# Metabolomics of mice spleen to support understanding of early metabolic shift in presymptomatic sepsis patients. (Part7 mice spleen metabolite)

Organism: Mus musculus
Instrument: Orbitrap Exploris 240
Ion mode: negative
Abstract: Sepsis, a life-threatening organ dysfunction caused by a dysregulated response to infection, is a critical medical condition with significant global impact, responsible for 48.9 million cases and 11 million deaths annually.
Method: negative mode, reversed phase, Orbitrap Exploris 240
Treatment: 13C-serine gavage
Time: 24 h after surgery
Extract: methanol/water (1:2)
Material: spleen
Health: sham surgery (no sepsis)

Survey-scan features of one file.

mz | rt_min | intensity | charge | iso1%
302.073 | 1.24 | 7.1e4 | - | -
118.993 | 1.24 | 6.8e4 | - | -
275.054 | 1.26 | 3.9e5 | - | -
283.105 | 1.26 | 3.3e5 | 1 | 13
333.178 | 1.26 | 2.4e5 | - | -
427.127 | 1.26 | 2.1e5 | - | -
366.109 | 1.26 | 1.9e5 | - | -
239.077 | 1.26 | 1.8e5 | - | -
288.132 | 1.26 | 1.5e5 | - | -
353.070 | 1.26 | 1.3e5 | - | -
213.017 | 1.26 | 1.0e5 | - | -
194.103 | 1.27 | 4.9e5 | - | -
397.116 | 1.27 | 3.8e5 | - | -
119.035 | 1.27 | 3.5e5 | - | -
247.041 | 1.27 | 3.1e5 | 1 | 13
300.076 | 1.27 | 2.7e5 | - | -
287.148 | 1.27 | 2.6e5 | - | -
88.040 | 1.27 | 2.2e5 | - | -
101.024 | 1.27 | 2.1e5 | - | -
71.014 | 1.27 | 1.4e5 | - | -
159.078 | 1.27 | 1.2e5 | - | -
415.157 | 1.27 | 1.1e5 | - | -
161.046 | 1.27 | 1.1e5 | - | -
385.147 | 1.27 | 1.0e5 | - | -
185.057 | 1.27 | 8.7e4 | - | -
396.120 | 1.27 | 8.6e4 | - | -
308.099 | 1.28 | 5.0e5 | 1 | 12
230.126 | 1.28 | 4.4e5 | - | -
113.989 | 1.28 | 8.1e4 | - | -
155.874 | 1.29 | 3.0e5 | - | -
157.872 | 1.29 | 2.0e5 | - | -
244.878 | 1.29 | 1.1e5 | - | -
234.056 | 1.29 | 1.1e5 | - | -
246.875 | 1.29 | 8.7e4 | - | -
269.942 | 1.29 | 8.1e4 | - | -
157.845 | 1.29 | 6.7e4 | - | -
350.071 | 1.30 | 3.4e5 | 1 | 12
303.921 | 1.30 | 2.8e5 | - | -
236.078 | 1.30 | 2.5e5 | - | -
164.836 | 1.30 | 2.1e5 | - | -
267.945 | 1.30 | 2.0e5 | - | -
305.918 | 1.30 | 1.8e5 | - | -
333.932 | 1.30 | 1.5e5 | - | -
329.948 | 1.30 | 1.5e5 | - | -
116.035 | 1.30 | 1.4e5 | - | -
299.074 | 1.30 | 1.2e5 | - | -
197.808 | 1.30 | 1.2e5 | - | -
335.929 | 1.30 | 1.1e5 | - | -
164.039 | 1.30 | 1.0e5 | - | -
161.009 | 1.30 | 9.8e4 | - | -
293.971 | 1.30 | 9.7e4 | - | -
195.811 | 1.30 | 9.5e4 | - | -
214.997 | 1.30 | 8.6e4 | - | -
442.168 | 1.30 | 8.1e4 | - | -
207.837 | 1.30 | 7.9e4 | - | -
331.946 | 1.30 | 7.7e4 | - | -
205.840 | 1.30 | 7.7e4 | - | -
275.003 | 1.30 | 6.7e4 | - | -
174.089 | 1.30 | 6.5e4 | - | -
199.805 | 1.30 | 6.0e4 | - | -
306.083 | 1.30 | 5.6e4 | - | -
297.955 | 1.30 | 5.5e4 | - | -
82.954 | 1.31 | 3.5e5 | - | -
207.045 | 1.31 | 2.1e5 | - | -
275.908 | 1.31 | 1.8e5 | - | -
84.951 | 1.31 | 1.2e5 | - | -
237.934 | 1.31 | 9.4e4 | - | -
257.072 | 1.32 | 3.3e5 | 1 | 14
304.044 | 1.32 | 1.4e5 | - | -
149.046 | 1.32 | 1.2e5 | - | -
247.963 | 1.32 | 7.9e4 | - | -
426.173 | 1.32 | 6.8e4 | - | -
344.948 | 1.32 | 6.2e4 | - | -
366.152 | 1.33 | 4.6e5 | - | -
110.985 | 1.33 | 3.6e5 | - | -
220.083 | 1.33 | 2.8e5 | 1 | 13
266.088 | 1.33 | 2.0e5 | - | -
269.927 | 1.33 | 1.5e5 | - | -
395.096 | 1.33 | 8.8e4 | - | -
377.049 | 1.33 | 7.8e4 | - | -
361.010 | 1.33 | 7.1e4 | - | -
283.939 | 1.33 | 7.1e4 | - | -
254.986 | 1.33 | 6.2e4 | - | -
198.089 | 1.33 | 6.2e4 | - | -
274.919 | 1.33 | 5.9e4 | - | -
152.996 | 1.33 | 5.5e4 | - | -
273.911 | 1.34 | 4.0e5 | - | -
309.887 | 1.34 | 3.9e5 | - | -
152.002 | 1.34 | 3.3e5 | - | -
422.107 | 1.34 | 2.5e5 | - | -
311.884 | 1.34 | 2.4e5 | - | -
299.938 | 1.34 | 1.8e5 | - | -
263.961 | 1.34 | 1.3e5 | - | -
271.924 | 1.34 | 1.1e5 | - | -
301.935 | 1.34 | 1.1e5 | - | -
345.864 | 1.34 | 1.0e5 | - | -
414.014 | 1.34 | 9.0e4 | - | -
347.861 | 1.34 | 8.9e4 | - | -
316.026 | 1.34 | 6.7e4 | - | -
279.945 | 1.34 | 6.0e4 | - | -
340.964 | 1.34 | 6.0e4 | - | -
284.947 | 1.34 | 5.8e4 | - | -
262.105 | 1.36 | 2.2e5 | - | -
110.976 | 1.36 | 1.9e5 | - | -
255.822 | 1.36 | 7.9e4 | - | -
100.934 | 1.36 | 7.6e4 | - | -
257.819 | 1.36 | 6.8e4 | - | -
274.152 | 1.37 | 4.7e5 | 1 | 8
288.132 | 1.37 | 3.8e5 | - | -
225.898 | 1.37 | 2.9e5 | - | -
135.902 | 1.37 | 2.4e5 | - | -
157.037 | 1.37 | 2.3e5 | - | -
270.121 | 1.37 | 2.2e5 | - | -
215.905 | 1.37 | 1.9e5 | - | -
215.869 | 1.37 | 1.7e5 | - | -
274.070 | 1.37 | 1.6e5 | - | -
229.048 | 1.37 | 1.5e5 | - | -
217.902 | 1.37 | 1.3e5 | - | -
238.093 | 1.37 | 1.1e5 | - | -
179.928 | 1.37 | 1.0e5 | - | -
217.866 | 1.37 | 1.0e5 | - | -
227.895 | 1.37 | 9.7e4 | - | -
289.116 | 1.37 | 8.0e4 | - | -
219.846 | 1.37 | 7.4e4 | - | -
137.899 | 1.37 | 7.3e4 | - | -
197.903 | 1.37 | 7.2e4 | - | -
189.957 | 1.37 | 7.1e4 | - | -
264.109 | 1.37 | 6.6e4 | - | -
170.833 | 1.37 | 5.7e4 | - | -
136.863 | 1.38 | 1.7e5 | - | -
339.838 | 1.38 | 1.3e5 | - | -
334.011 | 1.38 | 9.7e4 | - | -
170.871 | 1.38 | 8.3e4 | - | -
126.881 | 1.38 | 8.1e4 | - | -
180.974 | 1.38 | 7.6e4 | - | -
278.985 | 1.38 | 7.5e4 | - | -
187.861 | 1.38 | 7.0e4 | - | -
352.086 | 1.38 | 6.1e4 | - | -
343.091 | 1.38 | 5.6e4 | - | -
313.953 | 1.39 | 4.8e5 | - | -
134.865 | 1.39 | 4.0e5 | - | -
215.160 | 1.39 | 3.3e5 | 1 | 9
315.950 | 1.39 | 2.9e5 | - | -
206.104 | 1.39 | 2.6e5 | - | -
155.874 | 1.39 | 1.7e5 | - | -
152.120 | 1.39 | 1.7e5 | - | -
323.982 | 1.39 | 1.6e5 | - | -
146.082 | 1.39 | 1.6e5 | - | -
183.849 | 1.39 | 7.3e4 | - | -
185.845 | 1.39 | 5.9e4 | - | -
277.976 | 1.39 | 5.8e4 | - | -
314.961 | 1.39 | 5.7e4 | - | -
215.067 | 1.40 | 4.6e5 | 1 | 8
171.041 | 1.40 | 7.2e4 | - | -
348.859 | 1.41 | 1.4e5 | - | -
430.242 | 1.41 | 5.9e4 | - | -
175.072 | 1.42 | 5.0e5 | - | -
225.055 | 1.42 | 2.7e5 | - | -
259.023 | 1.42 | 2.3e5 | 1 | 11
131.046 | 1.42 | 2.2e5 | - | -
343.995 | 1.42 | 1.9e5 | - | -
263.961 | 1.42 | 1.3e5 | - | -
321.966 | 1.42 | 9.9e4 | - | -
241.012 | 1.42 | 9.0e4 | - | -
299.937 | 1.42 | 8.6e4 | - | -
337.039 | 1.42 | 8.2e4 | - | -
243.062 | 1.43 | 8.3e4 | - | -
111.020 | 1.45 | 4.1e5 | 1 | 5
389.168 | 1.45 | 1.8e5 | - | -
283.942 | 1.45 | 1.4e5 | - | -
207.045 | 1.45 | 1.3e5 | - | -
304.000 | 1.45 | 1.2e5 | - | -
168.030 | 1.45 | 1.0e5 | - | -
285.940 | 1.45 | 8.4e4 | - | -
88.040 | 1.46 | 3.4e5 | - | -
351.105 | 1.46 | 2.6e5 | - | -
300.006 | 1.46 | 1.9e5 | - | -
115.088 | 1.46 | 1.9e5 | - | -
276.114 | 1.46 | 1.6e5 | - | -
133.992 | 1.46 | 9.9e4 | - | -
142.051 | 1.46 | 7.3e4 | - | -
260.089 | 1.47 | 4.7e5 | - | -
328.037 | 1.47 | 3.6e5 | - | -
283.079 | 1.47 | 3.4e5 | 1 | 11
220.083 | 1.47 | 2.6e5 | 1 | 15
259.986 | 1.47 | 2.3e5 | - | -
488.122 | 1.47 | 2.0e5 | - | -
119.035 | 1.47 | 1.4e5 | - | -
373.058 | 1.47 | 1.4e5 | - | -
324.094 | 1.47 | 1.4e5 | - | -
266.088 | 1.47 | 1.4e5 | - | -
374.042 | 1.47 | 1.3e5 | - | -
214.989 | 1.47 | 1.0e5 | - | -
284.047 | 1.47 | 1.0e5 | - | -
371.042 | 1.47 | 8.4e4 | - | -
101.024 | 1.47 | 7.5e4 | - | -
259.003 | 1.47 | 7.3e4 | - | -
300.990 | 1.47 | 6.8e4 | - | -
363.029 | 1.47 | 6.4e4 | - | -
323.023 | 1.47 | 6.2e4 | - | -
417.917 | 1.48 | 1.8e5 | - | -
87.009 | 1.48 | 1.4e5 | - | -
308.099 | 1.48 | 1.1e5 | - | -
267.995 | 1.48 | 1.0e5 | - | -
388.057 | 1.48 | 9.3e4 | - | -
249.957 | 1.48 | 7.2e4 | - | -
103.004 | 1.48 | 5.9e4 | - | -
241.926 | 1.48 | 5.5e4 | - | -
135.902 | 1.49 | 3.6e5 | - | -
239.929 | 1.49 | 8.2e4 | - | -
293.971 | 1.49 | 7.0e4 | - | -
308.971 | 1.49 | 6.8e4 | - | -
162.839 | 1.50 | 3.7e5 | - | -
160.842 | 1.50 | 3.5e5 | - | -
155.874 | 1.50 | 2.3e5 | - | -
273.910 | 1.50 | 2.0e5 | - | -
344.948 | 1.50 | 1.4e5 | - | -
157.872 | 1.50 | 1.3e5 | - | -
237.934 | 1.50 | 1.3e5 | - | -
164.836 | 1.50 | 1.3e5 | - | -
183.848 | 1.50 | 9.5e4 | - | -
126.881 | 1.50 | 8.3e4 | - | -
346.944 | 1.50 | 7.9e4 | - | -
134.988 | 1.50 | 7.5e4 | - | -
354.976 | 1.50 | 7.1e4 | - | -
170.871 | 1.50 | 7.1e4 | - | -
128.878 | 1.50 | 6.2e4 | - | -
185.845 | 1.50 | 5.8e4 | - | -
319.000 | 1.50 | 5.7e4 | - | -
348.859 | 1.51 | 1.4e5 | - | -
195.811 | 1.51 | 1.3e5 | - | -
161.850 | 1.51 | 1.3e5 | - | -
304.870 | 1.51 | 1.3e5 | - | -
221.843 | 1.51 | 1.1e5 | - | -
229.874 | 1.51 | 1.0e5 | - | -
187.874 | 1.51 | 9.5e4 | - | -
153.913 | 1.51 | 7.1e4 | - | -
239.903 | 1.51 | 6.8e4 | - | -
170.833 | 1.51 | 6.7e4 | - | -
445.054 | 1.53 | 4.3e5 | - | -
129.936 | 1.53 | 2.1e5 | - | -
173.926 | 1.53 | 8.2e4 | - | -
85.947 | 1.53 | 5.8e4 | - | -
258.075 | 1.54 | 4.3e5 | - | -
222.099 | 1.54 | 3.3e5 | - | -
336.092 | 1.54 | 2.5e5 | - | -
590.195 | 1.54 | 7.4e4 | - | -
141.936 | 1.54 | 6.9e4 | - | -
233.078 | 1.55 | 4.9e5 | - | -
128.035 | 1.55 | 4.5e5 | - | -
248.071 | 1.55 | 4.4e5 | - | -
246.110 | 1.55 | 4.4e5 | - | -
365.066 | 1.55 | 3.5e5 | - | -
175.025 | 1.55 | 3.0e5 | - | -
235.039 | 1.55 | 2.9e5 | - | -
130.062 | 1.55 | 2.5e5 | - | -
157.931 | 1.55 | 1.7e5 | - | -
250.003 | 1.55 | 1.6e5 | - | -
146.046 | 1.55 | 1.5e5 | - | -
242.151 | 1.55 | 1.5e5 | - | -
322.115 | 1.55 | 1.4e5 | - | -
316.000 | 1.55 | 1.3e5 | - | -
143.952 | 1.55 | 1.2e5 | - | -
205.035 | 1.55 | 1.2e5 | - | -
290.100 | 1.55 | 9.9e4 | - | -
201.071 | 1.55 | 7.7e4 | - | -
189.940 | 1.55 | 7.0e4 | - | -
71.014 | 1.56 | 4.1e5 | - | -
85.030 | 1.56 | 3.8e5 | - | -
102.949 | 1.56 | 2.7e5 | - | -
219.015 | 1.56 | 2.1e5 | - | -
383.047 | 1.56 | 2.1e5 | - | -
421.076 | 1.56 | 1.8e5 | - | -
331.948 | 1.56 | 1.7e5 | 1 | 23
355.009 | 1.56 | 1.7e5 | 1 | 18
236.005 | 1.56 | 1.6e5 | - | -
162.982 | 1.56 | 1.6e5 | - | -
237.025 | 1.56 | 1.2e5 | - | -
103.004 | 1.56 | 1.0e5 | - | -
230.006 | 1.56 | 7.8e4 | - | -
83.014 | 1.56 | 7.7e4 | - | -
73.029 | 1.56 | 6.6e4 | - | -
752.248 | 1.56 | 6.1e4 | - | -
147.030 | 1.56 | 5.8e4 | - | -
435.958 | 1.57 | 1.2e5 | - | -
353.056 | 1.57 | 7.5e4 | - | -
306.989 | 1.57 | 7.5e4 | - | -
272.934 | 1.57 | 7.3e4 | - | -
335.942 | 1.57 | 7.2e4 | - | -
115.004 | 1.58 | 2.5e5 | - | -
289.937 | 1.58 | 1.4e5 | - | -
167.017 | 1.58 | 5.6e4 | - | -
106.981 | 1.59 | 5.7e4 | - | -
125.018 | 1.60 | 9.8e4 | - | -
228.081 | 1.60 | 6.9e4 | - | -
221.902 | 1.60 | 6.0e4 | - | -
329.008 | 1.61 | 1.1e5 | - | -
221.060 | 1.61 | 8.6e4 | - | -
257.078 | 1.61 | 5.9e4 | - | -
343.995 | 1.62 | 8.6e4 | 1 | 11
328.000 | 1.62 | 6.7e4 | - | -
315.885 | 1.66 | 3.5e5 | 1 | 8
279.908 | 1.66 | 1.1e5 | - | -
325.913 | 1.66 | 1.1e5 | 1 | 10
197.808 | 1.66 | 1.1e5 | - | -
257.819 | 1.66 | 9.7e4 | - | -
255.822 | 1.66 | 9.6e4 | - | -
257.914 | 1.66 | 9.1e4 | - | -
319.934 | 1.66 | 7.3e4 | - | -
317.937 | 1.67 | 9.5e4 | - | -
249.055 | 1.67 | 6.8e4 | - | -
100.934 | 1.68 | 1.7e5 | - | -
170.833 | 1.68 | 6.4e4 | - | -
207.837 | 1.71 | 3.3e5 | - | -
270.911 | 1.71 | 3.1e5 | - | -
146.046 | 1.71 | 2.5e5 | - | -
272.908 | 1.71 | 1.8e5 | - | -
209.834 | 1.71 | 1.1e5 | - | -
173.926 | 1.71 | 8.0e4 | - | -
144.923 | 1.71 | 7.4e4 | - | -
282.937 | 1.71 | 5.8e4 | - | -
192.034 | 1.71 | 5.7e4 | - | -
205.840 | 1.72 | 3.1e5 | - | -
280.940 | 1.72 | 1.9e5 | - | -
163.847 | 1.72 | 1.2e5 | - | -
290.968 | 1.72 | 9.4e4 | - | -
129.867 | 1.72 | 8.4e4 | - | -
234.934 | 1.72 | 8.2e4 | - | -
189.871 | 1.72 | 7.6e4 | - | -
102.934 | 1.72 | 6.8e4 | - | -
238.875 | 1.72 | 6.6e4 | - | -
244.963 | 1.72 | 6.4e4 | - | -
275.919 | 1.72 | 5.7e4 | - | -
223.902 | 1.73 | 8.3e4 | - | -
197.902 | 1.74 | 4.0e5 | - | -
126.881 | 1.74 | 1.5e5 | - | -
199.899 | 1.74 | 1.5e5 | - | -
123.902 | 1.74 | 1.3e5 | - | -
161.850 | 1.74 | 1.3e5 | - | -
179.936 | 1.74 | 1.1e5 | - | -
511.793 | 1.74 | 1.1e5 | 1 | 23
153.913 | 1.74 | 1.1e5 | - | -
187.874 | 1.74 | 1.0e5 | - | -
133.907 | 1.74 | 8.1e4 | - | -
213.873 | 1.74 | 7.8e4 | - | -
248.904 | 1.74 | 7.5e4 | - | -
198.936 | 1.76 | 4.6e5 | - | -
102.949 | 1.76 | 2.9e5 | - | -
229.874 | 1.76 | 2.3e5 | - | -
163.941 | 1.76 | 1.8e5 | - | -
239.903 | 1.76 | 1.7e5 | - | -
157.872 | 1.76 | 1.6e5 | - | -
180.900 | 1.76 | 1.5e5 | - | -
101.941 | 1.76 | 1.3e5 | - | -
336.859 | 1.76 | 1.3e5 | - | -
134.988 | 1.76 | 1.2e5 | - | -
465.787 | 1.76 | 9.4e4 | 1 | 27
154.947 | 1.76 | 7.4e4 | - | -
231.871 | 1.76 | 7.4e4 | - | -
494.790 | 1.76 | 6.0e4 | 1 | 28
196.941 | 1.76 | 5.6e4 | - | -
169.907 | 1.76 | 5.6e4 | - | -
134.865 | 1.77 | 4.2e5 | - | -
155.874 | 1.77 | 2.1e5 | - | -
185.093 | 1.77 | 2.0e5 | 1 | 7
136.863 | 1.77 | 1.8e5 | - | -
219.845 | 1.77 | 1.6e5 | - | -
136.910 | 1.77 | 1.5e5 | - | -
170.871 | 1.77 | 1.4e5 | - | -
221.842 | 1.77 | 1.2e5 | - | -
172.868 | 1.77 | 9.6e4 | - | -
195.811 | 1.77 | 8.6e4 | - | -
261.942 | 1.77 | 8.2e4 | - | -
251.913 | 1.77 | 7.7e4 | - | -
344.866 | 1.77 | 7.2e4 | - | -
189.858 | 1.77 | 6.2e4 | - | -
375.037 | 1.78 | 1.9e5 | - | -
365.008 | 1.78 | 1.5e5 | - | -
354.979 | 1.78 | 1.1e5 | - | -
307.856 | 1.78 | 9.9e4 | - | -
187.861 | 1.78 | 9.2e4 | - | -
256.955 | 1.78 | 9.1e4 | - | -
183.848 | 1.78 | 8.8e4 | - | -
330.040 | 1.78 | 7.3e4 | - | -
356.976 | 1.78 | 6.1e4 | - | -
212.104 | 1.78 | 5.7e4 | - | -
332.040 | 1.78 | 5.5e4 | - | -
170.941 | 1.79 | 1.3e5 | - | -
254.982 | 1.80 | 6.5e4 | - | -
748.397 | 1.81 | 7.2e4 | 1 | 47
342.088 | 1.81 | 5.5e4 | - | -
251.973 | 1.82 | 4.9e5 | - | -
322.039 | 1.82 | 4.4e5 | 1 | 16
349.120 | 1.82 | 4.3e5 | - | -
89.024 | 1.82 | 4.0e5 | - | -
419.933 | 1.82 | 3.8e5 | 1 | 25
330.073 | 1.82 | 3.7e5 | 1 | 13
251.115 | 1.82 | 3.0e5 | 1 | 11
241.945 | 1.82 | 2.1e5 | - | -
517.135 | 1.82 | 2.0e5 | 1 | 24
